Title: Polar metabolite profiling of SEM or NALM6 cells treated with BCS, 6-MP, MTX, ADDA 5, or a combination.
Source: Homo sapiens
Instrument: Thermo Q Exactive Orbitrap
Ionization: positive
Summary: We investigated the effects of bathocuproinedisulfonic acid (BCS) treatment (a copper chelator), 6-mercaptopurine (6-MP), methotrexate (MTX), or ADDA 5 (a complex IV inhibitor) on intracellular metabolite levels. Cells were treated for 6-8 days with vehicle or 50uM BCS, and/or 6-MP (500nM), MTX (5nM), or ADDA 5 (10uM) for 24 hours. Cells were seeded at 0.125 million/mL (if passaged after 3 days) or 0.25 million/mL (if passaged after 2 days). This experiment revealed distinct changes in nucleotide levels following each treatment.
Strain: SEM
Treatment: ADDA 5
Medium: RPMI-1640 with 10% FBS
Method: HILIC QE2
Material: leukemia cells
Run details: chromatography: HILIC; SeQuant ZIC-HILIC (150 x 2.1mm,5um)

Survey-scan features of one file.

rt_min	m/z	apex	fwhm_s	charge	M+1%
8.56	276.071	2.5e6	50	-	-
8.59	219.097	1.4e7	16	1	9
8.59	293.097	4.2e6	31	1	12
8.59	238.092	2.4e6	16	1	12
8.64	194.066	2.9e6	18	1	8
8.64	147.029	2.1e6	15	-	-
8.66	212.095	1.4e7	29	1	7
8.66	174.040	7.3e6	19	1	7
8.66	713.065	3.8e6	9	1	6
8.66	711.068	3.1e6	10	-	-
8.66	74.060	2.7e6	6	-	-
8.66	338.050	2.0e6	10	-	-
8.66	266.087	1.9e6	16	-	-
8.68	203.066	1.0e8	10	1	8
8.68	185.056	3.3e7	10	1	8
8.68	120.065	2.4e7	12	1	4
8.68	167.045	1.2e7	10	1	7
8.68	102.055	6.7e6	31	1	5
8.71	132.065	1.2e8	15	1	0
8.71	233.076	2.4e7	12	1	8
8.71	125.076	1.2e7	12	-	-
8.71	215.066	9.7e6	12	1	8
8.71	225.048	4.8e6	12	1	7
8.71	107.065	2.2e6	12	-	-
8.71	197.056	2.2e6	12	1	9
8.71	78.067	1.8e6	12	-	-
8.73	133.069	7.5e6	15	1	12
8.73	86.060	4.7e6	15	1	4
8.78	441.162	2.6e7	13	1	21
8.78	132.076	8.1e6	12	1	5
8.83	258.110	1.8e8	15	1	9
8.90	156.077	7.3e6	23	1	7
8.93	165.088	1.3e7	13	-	-
8.93	94.062	3.4e6	12	-	-
8.93	118.079	2.9e6	22	-	-
8.95	104.107	6.8e6	10	-	-
8.98	430.108	5.1e6	12	1	19
8.98	367.038	3.4e6	10	1	18
8.98	323.094	2.2e6	12	1	6
9.00	345.056	9.7e6	13	1	14
9.00	268.102	2.0e6	16	1	10
9.03	170.058	1.1e7	7	1	4
9.03	104.107	7.0e6	22	1	5
9.05	348.070	3.0e6	13	1	10
9.08	146.092	2.5e6	10	-	-
9.10	84.044	1.4e7	6	-	-
9.10	249.108	7.4e6	38	1	10
9.13	664.115	1.5e7	13	1	26
9.13	171.076	7.4e6	6	-	-
9.15	126.022	7.3e6	13	1	3
9.15	130.044	1.9e6	9	-	-
9.20	101.071	8.6e6	9	-	-
9.22	130.050	4.0e8	16	1	6
9.22	147.076	3.5e8	16	1	6
9.22	84.044	2.6e7	13	-	-
9.22	171.076	9.8e6	12	1	8
9.22	201.050	1.7e6	15	1	7
9.25	148.073	2.7e6	15	1	6
9.25	232.081	2.3e6	25	1	7
9.27	147.082	2.6e6	16	-	-
9.27	130.054	2.2e6	16	-	-
9.32	133.061	4.6e7	6	-	-
9.32	233.076	9.2e6	18	1	9
9.32	116.034	2.1e6	6	-	-
9.37	177.039	6.5e6	19	1	7
9.37	361.056	5.4e6	22	1	15
9.37	141.018	1.9e6	20	-	-
9.39	215.066	2.1e6	15	1	13
9.42	263.087	7.1e7	12	1	10
9.42	245.076	1.0e7	12	1	10
9.42	87.055	6.6e6	10	1	3
9.42	116.034	3.1e6	7	-	-
9.42	134.064	2.8e6	10	1	14
9.44	333.086	2.5e7	22	1	12
9.44	383.038	3.7e6	15	1	13
9.44	227.066	1.8e6	12	-	-
9.47	191.066	8.2e6	12	1	7
9.47	106.050	5.9e6	9	-	-
9.47	347.071	5.3e6	12	1	11
9.47	257.076	4.8e6	12	1	10
9.47	329.061	4.6e6	9	1	12
9.47	336.090	3.5e6	38	1	9
9.47	321.092	3.1e6	16	-	-
9.47	118.086	2.8e6	18	-	-
9.47	276.071	2.6e6	16	1	11
9.47	322.076	2.5e6	16	1	12
9.47	104.071	1.9e6	12	-	-
9.47	166.071	1.8e6	15	-	-
9.47	231.061	1.7e6	7	-	-
9.47	210.061	1.7e6	16	-	-
9.49	294.081	8.7e6	10	1	12
9.49	102.055	6.2e6	6	-	-
9.49	250.092	5.4e6	10	1	10
9.49	162.076	3.8e6	6	-	-
9.49	224.076	2.7e6	10	1	10
9.59	125.000	2.0e6	4	-	-
9.61	148.060	2.6e8	16	1	6
9.61	180.087	5.1e6	22	-	-
9.61	154.074	3.9e6	13	-	-
9.64	102.055	2.0e7	13	1	4
